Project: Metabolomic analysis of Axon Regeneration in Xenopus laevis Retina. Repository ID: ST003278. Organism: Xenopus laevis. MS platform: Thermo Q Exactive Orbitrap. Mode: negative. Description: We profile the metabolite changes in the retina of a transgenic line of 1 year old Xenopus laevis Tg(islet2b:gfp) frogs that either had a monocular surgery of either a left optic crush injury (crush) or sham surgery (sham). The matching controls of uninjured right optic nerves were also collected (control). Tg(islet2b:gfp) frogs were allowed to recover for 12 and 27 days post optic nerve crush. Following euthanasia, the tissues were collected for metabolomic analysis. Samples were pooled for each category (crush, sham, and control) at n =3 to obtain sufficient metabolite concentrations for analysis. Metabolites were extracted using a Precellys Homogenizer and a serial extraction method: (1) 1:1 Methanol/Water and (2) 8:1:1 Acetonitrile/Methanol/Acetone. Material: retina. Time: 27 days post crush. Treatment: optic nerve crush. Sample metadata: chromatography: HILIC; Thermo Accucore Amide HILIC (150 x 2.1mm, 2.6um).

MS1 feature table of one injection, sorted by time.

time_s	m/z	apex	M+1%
605	84.9499	2.9e3	-
605	92.9268	2.7e3	-
605	96.9586	2.7e3	-
605	107.9927	2.1e3	-
606	119.0339	1.4e4	-
606	134.8639	1.2e4	-
606	136.8621	7.4e3	-
606	89.0231	4.4e3	-
606	187.8604	3.0e3	-
606	196.9465	2.6e3	-
606	218.9595	2.1e3	-
606	137.0082	1.9e3	-
609	174.9554	2.4e4	-
609	126.8799	4.3e3	-
609	210.9313	2.2e3	-
609	128.8770	2.1e3	-
609	232.9146	1.8e3	-
610	80.9736	3.2e4	-
610	82.9706	9.9e3	-
610	92.0058	9.6e3	-
610	188.9711	8.9e3	-
615	180.9724	2.4e4	-
615	132.8668	1.9e4	-
615	190.9279	1.9e4	-
615	119.0339	1.2e4	-
615	128.9585	1.0e4	-
615	242.9434	7.2e3	-
615	164.9265	5.6e3	-
615	316.9480	5.6e3	-
615	194.9882	3.9e3	-
615	330.9638	3.1e3	-
624	80.9736	2.3e4	-
624	82.9706	8.9e3	-
624	190.9277	7.2e3	-
624	132.8666	5.6e3	-
625	174.9554	3.8e4	-
625	172.0873	3.3e4	-
625	180.9724	1.6e4	-
625	208.0643	1.4e4	-
625	188.9712	1.2e4	-
625	134.8639	1.1e4	-
625	218.0932	4.6e3	-
630	80.9736	3.1e4	-
630	105.0181	2.9e4	-
630	82.9706	1.3e4	-
630	119.0339	1.3e4	-
630	92.0058	1.0e4	-
630	128.9585	8.8e3	-
630	102.9556	7.5e3	-
630	384.9357	2.0e3	-
631	172.0873	3.3e4	-
631	132.8668	2.3e4	-
631	188.9712	2.1e4	-
631	127.0002	1.2e4	-
631	248.9604	1.2e4	-
631	164.9265	8.0e3	-
631	136.8621	5.8e3	-
631	258.9160	5.3e3	-
631	194.9881	4.6e3	-
631	146.9377	4.4e3	-
631	316.9480	4.3e3	-
631	208.9342	3.9e3	-
631	140.9851	3.8e3	-
631	113.9878	3.4e3	-
631	182.8960	3.4e3	-
631	105.9593	3.4e3	-
631	172.9934	3.1e3	-
631	232.9145	3.0e3	-
631	166.9235	2.8e3	-
631	262.9763	2.7e3	-
631	226.9658	2.6e3	-
631	330.9639	2.4e3	-
631	119.9459	2.2e3	-
631	136.8609	1.9e3	-
634	80.9736	4.1e4	-
635	87.7049	1.9e3	-
638	134.8637	6.8e3	-
639	172.0873	3.5e4	-
639	127.0002	1.2e4	-
639	248.9605	8.3e3	-
644	180.9724	2.0e4	-
644	119.0339	1.0e4	-
644	248.9605	5.5e3	-
651	91.0024	3.2e4	-
654	180.9724	1.9e4	-
654	119.0339	1.5e4	-
654	248.9605	5.9e3	-
655	789.3599	1.9e3	-
658	180.9724	2.6e4	-
658	208.0643	2.4e4	-
658	242.9435	1.1e4	-
658	195.8103	9.6e3	-
658	248.9605	8.8e3	-
658	170.9435	5.9e3	-
658	194.9882	5.3e3	-
661	119.0339	2.1e4	-
661	82.9707	1.7e4	-
661	127.0002	1.5e4	-
661	82.9529	6.8e3	-
661	210.0614	6.3e3	-
661	262.9763	3.3e3	-
661	196.9465	2.9e3	-
661	316.9481	2.6e3	-
663	158.9902	2.2e3	-
669	162.8383	7.3e3	-
673	132.8666	2.8e3	-
673	105.9592	2.4e3	-
676	208.0643	2.6e4	-
676	180.9724	2.1e4	-
676	127.0002	1.7e4	-
676	119.0339	1.1e4	-
676	136.8621	9.8e3	-
676	210.0614	8.4e3	-
676	102.9555	4.6e3	-
680	132.8669	3.4e4	-
680	208.0644	2.4e4	-
680	119.0339	1.9e4	-
680	80.9736	1.3e4	-
680	248.9605	9.0e3	-
680	235.0836	6.8e3	-
684	248.9605	9.7e3	-
684	105.9593	6.4e3	-
685	190.9279	3.9e4	-
685	174.9554	3.7e4	-
685	208.0643	3.5e4	12
685	204.9437	3.0e4	-
685	180.9724	2.9e4	-
685	188.9712	2.8e4	-
685	127.0003	2.3e4	-
685	134.8639	2.1e4	-
685	128.9585	1.4e4	-
685	421.2271	1.3e4	-
685	136.8621	1.0e4	-
685	235.0836	1.0e4	-
685	242.9435	8.5e3	-
685	186.8830	8.1e3	-
685	194.9882	6.2e3	-
685	262.9764	5.1e3	-
685	330.9639	4.4e3	-
685	203.9468	4.2e3	-
685	238.9316	3.9e3	-
685	172.9406	2.7e3	-
685	196.9119	2.5e3	-
687	82.9707	2.3e4	-
687	92.0058	2.2e4	-
687	102.9557	1.9e4	-
687	94.9893	1.3e4	-
687	218.0933	6.6e3	17
687	89.0232	5.7e3	-
687	92.9268	4.0e3	-
689	119.0339	2.6e4	-
689	82.9529	2.1e4	-
689	84.9499	7.5e3	-
689	107.9927	5.7e3	-
693	208.0643	3.8e4	-
693	134.8639	3.4e4	-
693	180.9724	2.2e4	-
693	134.8651	1.9e4	-
693	127.0003	1.5e4	-
693	235.0836	1.4e4	-
693	210.0614	1.4e4	-
693	136.8621	1.4e4	-
693	105.0181	1.2e4	-
693	248.9605	9.2e3	-
693	136.8609	5.7e3	-
698	82.9707	3.2e4	-
698	102.9556	2.6e4	-
698	84.9499	2.4e4	-
698	119.0339	2.3e4	-
698	174.9554	2.2e4	-
698	161.8415	1.9e4	-
698	127.0002	1.7e4	-
698	256.0496	1.4e4	-
698	136.8621	1.3e4	-
698	159.8444	1.2e4	-
698	218.0932	1.1e4	-
698	248.9605	1.1e4	-
698	94.9893	1.1e4	-
698	170.9435	9.8e3	-
698	421.2271	6.7e3	-
698	189.8575	6.7e3	-
698	194.9882	6.1e3	-
698	242.9435	5.4e3	-
698	258.0467	5.2e3	-
698	158.9901	3.6e3	-
698	119.9459	3.3e3	-
698	196.9466	2.7e3	-
705	134.8638	4.3e4	-
705	161.8416	2.2e4	-
705	257.8193	2.1e4	-
705	255.8222	2.1e4	-
705	208.9342	1.8e4	-
705	127.0002	1.4e4	-
705	174.9554	1.4e4	-
705	159.8443	1.0e4	-
705	210.9313	6.7e3	-
705	259.8164	6.4e3	-
705	188.9712	6.3e3	-
705	194.9882	5.4e3	-
705	119.9459	5.0e3	-
